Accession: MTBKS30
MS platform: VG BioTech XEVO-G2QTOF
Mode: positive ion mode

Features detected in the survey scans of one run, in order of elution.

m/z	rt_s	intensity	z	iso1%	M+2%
148.060	105	3.1e2	-	-	-
148.053	105	1.3e2	-	-	-
202.954	105	3.2e2	-	-	-
182.986	105	2.1e2	-	-	-
145.046	105	1.9e2	-	-	-
263.952	105	1.5e2	-	-	-
251.136	105	1.5e2	-	-	-
166.085	106	3.2e2	-	-	-
230.986	106	2.9e2	-	-	-
166.054	106	2.6e2	-	-	-
188.998	106	1.4e2	-	-	-
289.982	106	1.3e2	-	-	-
261.944	106	1.1e2	-	-	-
119.047	106	1.9e2	-	-	-
147.042	107	3.8e2	-	-	-
123.043	107	3.5e2	-	-	-
242.066	107	2.7e2	-	-	-
289.970	108	2.4e2	-	-	-
181.098	108	1.6e2	-	-	-
175.086	108	1.4e2	-	-	-
156.101	108	1.2e2	-	-	-
189.953	108	2.9e2	-	-	-
263.956	108	1.7e2	-	-	-
321.092	108	1.3e2	-	-	-
202.948	109	3.2e2	-	-	-
176.092	110	3.2e2	-	-	-
322.107	110	1.6e2	-	-	-
184.988	110	1.6e2	-	-	-
241.156	110	4.1e2	-	-	-
307.585	110	2.4e2	-	-	-
147.028	110	1.9e2	-	-	-
122.070	110	1.6e2	-	-	-
169.975	111	1.9e2	-	-	-
229.152	111	1.6e2	-	-	-
176.038	113	4.0e2	-	-	-
113.964	113	1.9e2	-	-	-
269.103	113	1.6e2	-	-	-
186.952	113	1.5e2	-	-	-
198.146	113	3.8e2	-	-	-
306.108	113	1.4e2	-	-	-
241.152	114	2.8e2	-	-	-
169.982	114	1.5e2	-	-	-
199.150	114	1.5e2	-	-	-
184.978	114	1.3e2	-	-	-
237.082	114	1.2e2	-	-	-
143.034	114	1.3e2	-	-	-
284.101	115	3.5e2	-	-	-
171.990	115	1.3e2	-	-	-
356.130	115	1.2e2	-	-	-
268.101	115	3.9e2	-	-	-
405.103	115	1.8e2	-	-	-
335.939	115	1.6e2	-	-	-
476.137	115	1.4e2	-	-	-
130.049	115	1.4e2	-	-	-
137.046	115	1.7e2	-	-	-
157.014	115	1.6e2	-	-	-
96.959	115	1.5e2	-	-	-
267.097	116	2.7e2	-	-	-
140.107	116	2.5e2	-	-	-
153.054	116	1.3e2	-	-	-
186.076	116	3.8e2	-	-	-
176.035	117	1.6e2	-	-	-
257.110	117	1.2e2	-	-	-
176.030	117	1.2e2	-	-	-
102.013	117	1.2e2	-	-	-
148.061	118	2.3e2	-	-	-
157.010	118	1.7e2	-	-	-
151.034	118	1.3e2	-	-	-
346.111	118	1.2e2	-	-	-
229.152	118	2.9e2	-	-	-
146.062	118	1.8e2	-	-	-
167.057	118	1.2e2	-	-	-
476.117	118	3.4e2	1	34	-
116.052	118	2.4e2	-	-	-
147.031	118	1.4e2	-	-	-
289.053	118	1.4e2	-	-	-
139.036	118	1.3e2	-	-	-
326.153	119	1.6e2	-	-	-
111.020	119	2.4e2	-	-	-
138.091	119	1.7e2	-	-	-
241.150	119	1.5e2	-	-	-
289.048	119	1.4e2	-	-	-
253.127	119	1.4e2	-	-	-
308.090	119	3.1e2	-	-	-
188.085	119	1.3e2	-	-	-
112.018	119	1.2e2	-	-	-
237.088	119	2.1e2	-	-	-
302.090	119	1.8e2	-	-	-
188.091	119	1.6e2	-	-	-
204.983	119	1.4e2	-	-	-
128.951	119	3.6e2	-	-	-
182.986	119	3.4e2	-	-	-
157.014	119	1.9e2	-	-	-
110.018	119	1.9e2	-	-	-
232.982	119	1.5e2	-	-	-
298.184	119	1.4e2	-	-	-
169.976	119	2.2e2	-	-	-
114.055	120	1.9e2	-	-	-
171.990	120	2.4e2	-	-	-
139.006	120	1.8e2	-	-	-
89.503	120	1.2e2	-	-	-
121.063	120	1.7e2	-	-	-
163.040	120	1.2e2	-	-	-
111.021	120	1.9e2	-	-	-
184.984	120	1.4e2	-	-	-
142.122	120	1.3e2	-	-	-
157.012	120	2.3e2	-	-	-
186.957	120	2.2e2	-	-	-
292.051	120	1.4e2	-	-	-
154.992	120	1.3e2	-	-	-
147.932	120	1.2e2	-	-	-
130.008	121	3.2e2	-	-	-
175.085	121	3.1e2	-	-	-
169.977	121	3.1e2	-	-	-
308.089	121	2.6e2	-	-	-
147.026	121	2.1e2	-	-	-
130.049	121	1.6e2	-	-	-
259.070	121	1.7e2	-	-	-
139.002	123	3.3e2	-	-	-
167.089	123	1.4e2	-	-	-
229.107	123	2.4e2	-	-	-
120.083	123	3.1e2	-	-	-
353.133	123	1.8e2	-	-	-
114.058	123	1.2e2	-	-	-
306.099	123	4.2e2	-	-	-
371.143	123	2.3e2	-	-	-
85.027	123	1.8e2	-	-	-
476.132	124	4.2e2	-	-	-
145.049	124	3.1e2	-	-	-
182.985	124	3.1e2	-	-	-
144.063	124	2.4e2	-	-	-
148.058	124	2.1e2	-	-	-
85.030	124	1.7e2	-	-	-
432.216	124	1.4e2	-	-	-
120.077	124	3.3e2	-	-	-
127.038	124	3.6e2	-	-	-
209.090	124	2.0e2	-	-	-
154.990	124	1.7e2	-	-	-
145.047	124	2.5e2	-	-	-
195.114	124	1.6e2	-	-	-
291.080	124	1.4e2	-	-	-
229.103	124	1.2e2	-	-	-
233.980	125	2.7e2	-	-	-
477.118	125	1.3e2	-	-	-
606.228	125	1.4e2	-	-	-
210.080	125	3.9e2	-	-	-
111.020	125	3.2e2	-	-	-
304.089	125	2.2e2	-	-	-
606.246	125	1.6e2	-	-	-
210.073	126	2.1e2	-	-	-
171.993	126	2.1e2	-	-	-
102.012	126	2.0e2	-	-	-
114.053	126	1.6e2	-	-	-
181.048	126	1.4e2	-	-	-
308.093	126	1.8e2	-	-	-
103.078	126	1.4e2	-	-	-
310.182	126	2.1e2	-	-	-
160.097	126	1.5e2	-	-	-
215.971	126	1.4e2	-	-	-
113.964	126	1.1e2	-	-	-
186.956	126	3.4e2	-	-	-
506.132	126	2.4e2	-	-	-
143.036	126	2.1e2	-	-	-
130.050	126	1.5e2	-	-	-
251.144	126	1.2e2	-	-	-
95.048	126	1.2e2	-	-	-
113.059	127	3.9e2	-	-	-
308.089	127	3.4e2	-	-	-
130.011	127	1.9e2	-	-	-
371.148	127	1.2e2	-	-	-
154.989	127	2.0e2	-	-	-
113.062	127	1.9e2	-	-	-
181.069	127	4.0e2	-	-	-
131.070	127	3.6e2	-	-	-
182.118	127	1.8e2	-	-	-
147.026	127	1.2e2	-	-	-
139.040	127	2.1e2	-	-	-
169.974	127	1.9e2	-	-	-
272.077	127	1.6e2	-	-	-
88.112	128	3.8e2	-	-	-
182.067	128	1.7e2	-	-	-
345.140	128	1.7e2	-	-	-
182.991	128	2.4e2	-	-	-
130.005	128	2.2e2	-	-	-
352.233	128	1.7e2	-	-	-
113.960	128	1.4e2	-	-	-
148.063	128	1.4e2	-	-	-
409.061	128	2.4e2	-	-	-
345.146	129	3.2e2	-	-	-
350.095	129	1.4e2	-	-	-
356.117	129	2.3e2	-	-	-
225.085	129	1.9e2	-	-	-
293.119	129	1.6e2	-	-	-
311.126	129	1.5e2	-	-	-
425.061	129	1.5e2	-	-	-
190.103	129	1.2e2	-	-	-
88.113	129	3.4e2	-	-	-
426.028	129	3.3e2	-	-	-
271.078	129	2.8e2	-	-	-
129.055	129	1.9e2	-	-	-
153.138	129	1.3e2	-	-	-
798.137	130	1.6e2	-	-	-
199.991	130	1.3e2	-	-	-
563.139	130	1.2e2	-	-	-
111.044	130	2.2e2	-	-	-
113.966	130	1.5e2	-	-	-
460.201	130	1.2e2	-	-	-
371.102	131	2.7e2	-	-	-
388.126	131	1.7e2	-	-	-
563.164	131	1.4e2	-	-	-
468.062	131	1.4e2	-	-	-
141.054	131	1.3e2	-	-	-
321.088	131	1.2e2	-	-	-
139.038	131	4.1e2	-	-	-
157.049	131	2.1e2	-	-	-
148.061	131	2.0e2	-	-	-
313.090	131	2.0e2	-	-	-
337.090	131	1.6e2	-	-	-
139.041	133	2.1e2	-	-	-
443.159	133	1.9e2	-	-	-
308.088	133	1.8e2	-	-	-
427.209	133	3.7e2	-	-	-
247.130	134	2.5e2	-	-	-
291.081	134	1.7e2	-	-	-
113.962	134	1.5e2	-	-	-
276.056	134	2.8e2	-	-	-
258.133	134	2.8e2	-	-	-
380.150	134	1.7e2	-	-	-
353.098	134	1.2e2	-	-	-
373.110	135	2.6e2	-	-	-
147.066	135	1.6e2	-	-	-
153.055	135	1.4e2	-	-	-
156.968	135	1.1e2	-	-	-
138.054	135	3.6e2	-	-	-
186.950	135	1.3e2	-	-	-
356.102	135	2.6e2	-	-	-
319.081	135	1.3e2	-	-	-
192.065	136	4.2e2	-	-	-
127.038	136	2.1e2	-	-	-
157.047	136	1.9e2	-	-	-
102.012	136	1.6e2	-	-	-
536.173	136	1.5e2	-	-	-
107.048	137	2.0e2	-	-	-
289.095	137	1.3e2	-	-	-
153.136	137	1.2e2	-	-	-
103.053	137	3.7e2	-	-	-
190.085	137	3.4e2	-	-	-
138.090	137	3.2e2	-	-	-
111.021	137	1.9e2	-	-	-
361.139	138	3.1e2	-	-	-
197.078	138	1.8e2	-	-	-
427.210	138	1.2e2	-	-	-
237.085	138	3.7e2	-	-	-
113.962	138	1.5e2	-	-	-
181.075	138	1.3e2	-	-	-
129.018	139	2.9e2	-	-	-
113.964	139	1.7e2	-	-	-
190.144	139	1.6e2	-	-	-
138.093	139	1.3e2	-	-	-
165.054	139	1.1e2	-	-	-
137.060	139	1.1e2	-	-	-
168.065	139	3.5e2	-	-	-
361.126	139	1.6e2	-	-	-
171.149	140	1.8e2	-	-	-
141.958	140	3.0e2	-	-	-
135.571	140	2.1e2	-	-	-
227.102	141	2.2e2	-	-	-
195.063	141	1.2e2	-	-	-
182.984	142	2.8e2	-	-	-
321.140	142	1.5e2	-	-	-
111.981	142	1.5e2	-	-	-
143.958	142	1.2e2	-	-	-
221.088	142	3.8e2	-	-	-
110.019	142	3.0e2	-	-	-
147.030	142	1.2e2	-	-	-
227.107	142	1.4e2	-	-	-
112.015	142	1.3e2	-	-	-
160.096	142	1.2e2	-	-	-
111.018	142	2.6e2	-	-	-
182.082	142	1.5e2	-	-	-
242.979	143	2.4e2	-	-	-
156.966	143	1.7e2	-	-	-
186.956	143	3.8e2	-	-	-
181.048	143	2.0e2	-	-	-
200.093	143	1.6e2	-	-	-
130.048	143	1.2e2	-	-	-
385.107	143	4.2e2	1	28	-
113.059	143	2.4e2	-	-	-
605.239	143	2.3e2	1	19	-
148.058	143	1.3e2	-	-	-
171.992	143	2.2e2	-	-	-
411.071	143	1.8e2	-	-	-
279.138	143	1.2e2	-	-	-
331.078	144	2.5e2	-	-	-
147.044	144	1.6e2	-	-	-
169.047	144	1.3e2	-	-	-
147.929	144	1.1e2	-	-	-
128.950	144	3.7e2	-	-	-
129.018	144	2.0e2	-	-	-
153.052	144	1.4e2	-	-	-
338.184	145	2.1e2	-	-	-
483.193	145	1.6e2	-	-	-
258.079	145	1.2e2	-	-	-
130.004	145	1.1e2	-	-	-
419.124	145	2.6e2	-	-	-
157.047	145	1.3e2	-	-	-
199.990	145	1.9e2	-	-	-
184.097	145	1.9e2	-	-	-
111.044	145	1.7e2	-	-	-
127.040	145	1.7e2	-	-	-
156.964	145	1.2e2	-	-	-
250.129	146	2.0e2	-	-	-
112.076	146	1.9e2	-	-	-
299.143	146	1.8e2	-	-	-
143.038	146	1.8e2	-	-	-
184.094	146	1.5e2	-	-	-
160.098	146	1.4e2	-	-	-
184.981	146	1.2e2	-	-	-
234.113	146	3.0e2	-	-	-
139.040	146	2.5e2	-	-	-
112.017	147	1.8e2	-	-	-
157.132	147	1.5e2	-	-	-
186.111	147	2.3e2	-	-	-
147.042	147	1.9e2	-	-	-
605.214	147	1.8e2	-	-	-
283.166	147	3.4e2	-	-	-
157.051	147	2.7e2	-	-	-
175.058	147	1.9e2	-	-	-
149.931	147	1.6e2	-	-	-
606.244	147	1.3e2	-	-	-
193.071	148	3.9e2	-	-	-
128.947	148	2.0e2	-	-	-
442.202	148	1.2e2	-	-	-
158.080	148	3.9e2	-	-	-
727.191	148	1.5e2	-	-	-
372.098	148	1.2e2	-	-	-
166.088	148	2.5e2	-	-	-
155.034	148	1.8e2	-	-	-
111.043	148	1.2e2	-	-	-
517.155	149	2.3e2	-	-	-
605.238	149	3.8e2	-	-	-
157.048	149	1.8e2	-	-	-
89.506	149	1.8e2	-	-	-
129.057	149	1.2e2	-	-	-
107.048	149	1.8e2	-	-	-
143.036	149	1.2e2	-	-	-
130.009	150	2.5e2	-	-	-
454.197	150	1.2e2	-	-	-
110.019	151	3.5e2	-	-	-
171.995	151	2.6e2	-	-	-
954.353	151	1.8e2	-	-	-
186.950	151	1.7e2	-	-	-
154.987	151	1.7e2	-	-	-
111.985	151	1.2e2	-	-	-
148.061	151	1.7e2	-	-	-
143.040	151	1.6e2	-	-	-
153.126	152	1.3e2	-	-	-
102.011	152	1.8e2	-	-	-
130.006	152	1.9e2	-	-	-
147.046	153	1.5e2	-	-	-
251.142	153	2.9e2	-	-	-
159.963	153	1.5e2	-	-	-
707.183	153	1.3e2	-	-	-
169.978	153	2.9e2	-	-	-
194.058	153	1.8e2	-	-	-
111.019	153	3.5e2	-	-	-
169.975	153	3.5e2	-	-	-
212.067	153	1.9e2	-	-	-
158.078	153	1.4e2	-	-	-
413.088	154	3.4e2	-	-	-
213.077	154	1.7e2	-	-	-
182.983	154	2.7e2	-	-	-
281.100	154	2.3e2	-	-	-
153.058	155	2.0e2	-	-	-
148.058	155	1.5e2	-	-	-
135.101	155	3.2e2	-	-	-
171.991	155	2.4e2	-	-	-
484.198	155	2.2e2	-	-	-
137.059	155	2.2e2	-	-	-
143.039	155	1.7e2	-	-	-
314.181	155	1.7e2	-	-	-
339.053	155	1.3e2	-	-	-
105.068	155	1.9e2	-	-	-
129.021	155	1.5e2	-	-	-
122.095	155	1.4e2	-	-	-
139.001	156	1.2e2	-	-	-
89.505	156	1.8e2	-	-	-
102.013	156	1.4e2	-	-	-
985.349	156	1.1e2	-	-	-
202.952	156	2.3e2	-	-	-
792.291	156	2.2e2	-	-	-
339.045	156	1.6e2	-	-	-
163.038	156	3.6e2	-	-	-
112.017	156	1.7e2	-	-	-
179.032	156	1.3e2	-	-	-
792.310	156	1.1e2	1	76	-
484.206	157	3.1e2	1	28	-
646.251	157	2.2e2	-	-	-
113.960	157	1.7e2	-	-	-
147.931	157	1.5e2	-	-	-
